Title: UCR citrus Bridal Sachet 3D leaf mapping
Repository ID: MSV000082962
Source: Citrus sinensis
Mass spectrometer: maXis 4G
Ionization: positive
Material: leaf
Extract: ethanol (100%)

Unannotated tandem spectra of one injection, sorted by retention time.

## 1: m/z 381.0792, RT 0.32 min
381.0811; 100
379.1403; 5
379.0494; 15
360.1404; 5
319.0082; 4
295.1089; 7
290.9884; 10
277.0238; 8
249.0258; 10
245.0258; 9
239.0881; 9
233.0264; 13
230.0961; 8
225.0349; 9
207.0148; 4
198.9859; 7
193.0077; 6
127.0519; 11
125.0940; 6
116.0668; 19

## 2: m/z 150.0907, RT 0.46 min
150.0922; 100
135.0456; 10
125.9622; 9
119.0509; 7
114.9420; 8
108.9590; 9
89.0381; 7

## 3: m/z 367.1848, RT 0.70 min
367.1878; 100
365.1276; 3
365.0931; 3
338.0372; 3
338.0066; 3
328.9613; 5
322.1277; 6
321.0709; 3
317.8893; 3
317.3471; 9
288.9226; 5
269.1108; 4
258.0344; 6
231.0109; 4
203.0590; 3
165.0973; 4
160.0718; 12
119.1470; 3
118.9680; 4

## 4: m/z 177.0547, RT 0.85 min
177.0510; 100
175.1242; 16
173.9793; 5
169.0819; 13
164.9814; 8
161.9703; 8
161.0114; 8
159.9654; 4
159.0695; 7
156.0188; 10
150.0089; 7
145.0275; 38
143.0031; 8
131.0031; 11
127.0148; 9
113.9555; 6
105.0315; 22
96.9945; 11
89.0579; 8

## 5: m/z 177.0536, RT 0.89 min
177.0515; 100
173.0696; 4
164.9856; 4
163.0225; 9
160.0730; 5
159.9693; 7
158.0253; 6
149.0069; 4
145.0442; 9
145.0243; 15
142.9602; 5
140.0702; 6
132.9695; 7
128.9457; 7
106.0407; 5
105.0338; 20
98.9811; 6

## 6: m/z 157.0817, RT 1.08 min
157.0825; 100
155.0486; 8
143.0635; 7
130.9409; 8
125.0021; 18
123.0045; 7
98.9834; 7

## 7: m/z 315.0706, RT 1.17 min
315.0742; 4
300.2610; 3
300.1502; 4
297.0547; 10
279.0466; 15
270.0619; 3
251.0514; 4
244.8720; 2
165.0478; 4
158.0551; 3
147.0311; 10
141.0588; 4
129.0182; 6
124.0399; 3
123.0403; 13
106.0383; 9
105.1153; 3
105.0314; 100
104.9292; 3
101.0241; 15
86.0979; 7

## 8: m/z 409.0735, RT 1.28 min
409.0681; 100
407.1440; 9
407.0977; 6
393.9961; 14
323.0418; 6
298.2863; 7
279.0874; 7
277.9611; 10
260.1128; 7
253.9984; 7
251.0266; 6
233.0262; 22
214.9997; 7
213.1067; 7
212.9792; 7
209.1031; 8
199.0309; 15
190.0938; 7
182.1129; 7
178.0507; 15
177.0506; 36
175.1178; 9
164.0323; 6
159.0782; 7
147.0323; 7
145.0429; 7
145.0277; 9
120.0385; 6

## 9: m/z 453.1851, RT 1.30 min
453.1808; 100
393.0403; 14
359.0338; 9
340.9896; 10
304.6738; 11
293.9819; 8
265.1603; 8
255.0734; 13
244.1568; 8
241.1406; 8
232.0522; 8
216.0932; 10
205.1257; 9
203.0374; 9
202.0881; 12
191.1044; 10
189.0394; 8
184.0782; 11
173.0747; 10
169.0642; 14
161.0777; 15
160.0748; 12
160.0559; 8
160.0336; 11
158.9886; 9
149.0922; 9
147.0367; 14
145.0284; 9

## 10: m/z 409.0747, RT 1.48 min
409.0756; 100
384.0872; 10
368.9900; 6
288.0327; 9
262.1046; 9
260.1196; 7
238.9430; 6
236.1010; 6
233.0248; 56
217.1392; 7
212.9857; 6
208.1311; 7
199.0301; 26
189.0438; 12
183.8360; 11
181.1167; 8
178.0679; 9
177.0507; 46
163.0524; 11
162.0498; 15
162.0205; 10
153.0169; 9
149.0585; 13
146.0634; 12
145.0259; 39
144.9540; 7
117.0305; 21
76.0199; 8

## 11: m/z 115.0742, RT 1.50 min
115.0742; 100
97.0634; 29

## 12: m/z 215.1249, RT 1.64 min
215.1249; 100
210.0872; 2
210.0642; 2
200.0484; 2
197.1560; 2
196.0283; 2
195.0629; 2
189.1457; 2
188.9747; 3
184.1306; 2
178.0579; 2
177.0559; 11
177.0054; 2
173.0436; 2
158.9897; 3
156.9767; 3
151.0655; 2
150.9651; 2
145.0279; 2
140.9769; 2
138.0798; 3
129.1006; 2
121.0406; 2
105.0380; 4
84.0787; 2

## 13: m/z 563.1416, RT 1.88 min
517.1257; 9
472.7314; 14
380.0826; 9
373.0386; 10
371.1066; 22
369.0800; 9
354.0959; 15
353.0957; 33
337.0924; 11
335.0504; 9
325.1015; 26
309.0673; 9
297.1068; 15
291.0326; 100
273.1104; 17
266.1150; 11
247.0397; 10
245.0394; 13
233.0760; 10
183.0293; 11
181.0641; 9
177.0513; 46
163.0860; 8
160.0784; 8
129.0156; 9
99.0007; 11
91.0502; 9
85.0245; 12

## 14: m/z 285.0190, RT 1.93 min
285.0224; 100
274.1042; 7
273.1635; 10
271.1213; 7
263.0648; 5
262.0915; 6
261.0739; 5
258.0861; 5
254.0692; 6
244.9496; 5
244.1165; 7
241.1166; 9
233.0116; 5
232.0812; 6
220.0249; 5
205.0807; 6
191.0311; 5
177.0449; 10
177.0044; 6
175.0527; 5
168.1075; 5
158.0113; 7
157.0173; 9
156.0102; 55
127.0366; 6
108.0428; 15
102.0867; 6
92.0445; 5

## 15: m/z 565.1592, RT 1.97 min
565.1517; 58
563.2565; 14
434.1093; 28
433.1176; 85
415.1050; 23
397.0881; 12
379.0774; 17
367.0761; 13
356.0744; 10
337.0699; 18
325.1082; 10
316.0672; 9
314.0757; 15
313.0706; 100
297.0708; 9
295.0572; 12
291.0619; 13
284.0596; 15
283.0595; 70
278.0762; 14
273.1247; 17
273.0253; 9
266.0858; 10
243.1236; 11
207.0594; 10
177.0533; 69
171.0895; 10
127.0367; 11

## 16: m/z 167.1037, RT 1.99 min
167.1049; 100
163.0278; 9
151.1085; 10
151.0928; 10
149.1237; 12
149.0882; 5
125.9839; 6
118.0413; 7
117.0978; 10
84.9578; 8

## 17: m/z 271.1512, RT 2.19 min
271.1505; 100
248.0927; 7
247.0817; 28
243.1110; 6
241.0835; 10
230.0673; 8
229.0584; 11
206.9805; 7
205.1193; 8
200.1083; 7
185.0927; 7
183.0689; 6
153.0660; 6
109.0986; 9
93.0361; 10

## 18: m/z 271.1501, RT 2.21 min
271.1494; 100
249.0695; 7
247.0896; 15
241.0865; 7
229.0679; 7
211.0299; 8
197.0860; 7
170.0733; 7
152.0610; 10
138.9980; 4
133.0979; 8
127.0788; 11

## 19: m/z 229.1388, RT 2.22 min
229.1381; 100
219.0150; 7
204.9584; 9
191.0225; 11
165.9840; 8
137.0573; 6
98.9769; 8
97.0266; 6
81.0324; 5

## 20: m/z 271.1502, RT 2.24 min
271.1487; 100
269.0440; 4
261.0688; 5
247.0477; 6
237.0967; 4
236.0017; 7
213.0844; 6
181.0660; 7
171.0542; 6
149.0559; 14
129.9574; 7
115.0480; 5

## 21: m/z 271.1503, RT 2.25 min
271.1501; 100
268.0121; 6
262.0901; 8
259.0517; 6
247.0818; 5
176.9872; 9
134.0346; 8
133.1074; 7
130.0550; 5

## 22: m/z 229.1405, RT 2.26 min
229.1381; 100
195.0222; 7
123.9434; 7
97.1007; 14
90.9431; 5

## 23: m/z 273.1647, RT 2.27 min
273.1647; 100
271.1507; 46
232.0435; 9
197.0611; 8
195.1341; 8
183.0611; 5
159.0533; 8
150.0643; 6
147.0443; 5

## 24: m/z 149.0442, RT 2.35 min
149.0439; 100
133.0115; 9

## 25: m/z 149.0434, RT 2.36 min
149.0459; 100
139.0072; 18
134.0123; 18
133.9921; 23
133.0155; 48
116.9975; 17

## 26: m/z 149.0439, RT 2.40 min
149.0406; 100
133.0115; 40
132.0023; 10
131.0489; 15
118.0317; 10
103.0514; 11

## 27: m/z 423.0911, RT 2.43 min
423.0890; 100
386.1995; 7
380.1118; 5
379.2017; 5
379.1084; 10
349.0551; 6
341.0467; 4
313.2160; 9
313.0617; 5
290.1353; 7
289.0916; 4
287.0478; 6
273.0522; 7
231.0504; 3
209.0896; 6
178.0356; 8
177.0619; 7
176.0688; 8
165.0707; 9
162.1134; 11
145.0989; 6
144.9874; 7
133.0937; 5
122.0347; 3

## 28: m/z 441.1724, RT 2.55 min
441.1783; 100
439.1639; 12
439.0536; 5
423.1258; 6
421.1739; 6
398.2136; 6
397.2328; 5
397.1791; 7
396.1767; 4
363.0587; 4
355.1859; 7
335.1805; 4
323.0421; 5
321.0457; 4
289.0435; 13
278.0540; 5
234.1897; 6
229.1596; 5
222.1383; 6
196.9959; 4
177.1606; 4
177.0534; 7
176.1544; 5
174.0940; 6
173.1236; 7
149.0593; 6
131.0387; 5
105.0144; 6

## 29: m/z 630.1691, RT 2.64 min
630.1697; 32
611.2017; 5
483.1095; 5
476.1087; 30
466.1432; 8
465.1368; 12
465.1013; 4
450.1566; 6
450.1344; 6
449.1415; 22
432.1365; 9
431.1310; 6
395.0697; 9
377.0565; 9
331.1039; 6
325.0687; 8
305.0836; 4
304.0880; 27
303.0866; 100
302.0771; 6
263.0541; 7
237.0225; 4
195.0278; 5
177.0544; 17
153.0178; 27
147.0642; 19
129.0517; 14
85.0264; 9

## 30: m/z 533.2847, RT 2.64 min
533.2853; 100
531.2020; 6
452.1949; 6
417.0680; 5
385.1200; 6
335.0836; 5
329.1134; 5
303.0790; 8
296.1172; 6
217.0836; 5
216.1004; 5
216.0270; 6
207.0649; 22
206.0414; 4
177.0532; 6
175.0398; 11
165.0796; 4
163.0355; 5
162.0888; 5
161.0796; 5
160.0636; 5
157.0420; 5
153.0174; 10
145.0158; 6
142.9974; 4
137.0531; 4
134.9958; 5
134.0520; 7
